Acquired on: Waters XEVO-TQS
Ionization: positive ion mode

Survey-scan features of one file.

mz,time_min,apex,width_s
356.777,5.73,1.9e7,233
356.713,5.73,1.9e7,211
359.082,5.75,1.8e7,235
356.521,5.75,1.6e7,177
358.825,5.77,2.3e7,240
798.767,5.77,1.8e7,295
799.279,5.80,1.5e7,230
799.023,5.82,1.7e7,289
358.890,5.84,2.3e7,249
356.969,5.84,1.9e7,195
358.441,5.86,2.3e7,250
402.227,5.86,1.5e7,57
798.831,5.87,1.9e7,262
799.151,5.93,1.8e7,269
358.697,5.96,2.2e7,244
358.505,5.98,2.3e7,248
832.946,6.09,1.7e7,53
534.285,6.10,1.6e7,68
798.703,6.16,2.0e7,276
798.383,6.21,1.5e7,189
402.163,6.24,1.6e7,64
799.407,6.24,1.5e7,198
267.922,6.30,5.1e7,270
268.114,6.30,4.9e7,270
269.906,6.30,4.5e7,254
267.474,6.30,3.0e7,243
269.458,6.30,2.8e7,264
269.842,6.31,4.3e7,244
267.666,6.31,4.1e7,243
270.226,6.31,3.1e7,243
686.243,6.33,1.8e7,201
534.029,6.35,1.6e7,32
798.639,6.37,1.9e7,296
761.003,6.37,1.6e7,97
356.585,6.40,1.7e7,231
686.307,6.40,1.5e7,125
760.555,6.42,1.8e7,175
760.683,6.44,1.7e7,174
267.794,6.49,5.0e7,256
268.178,6.49,4.7e7,270
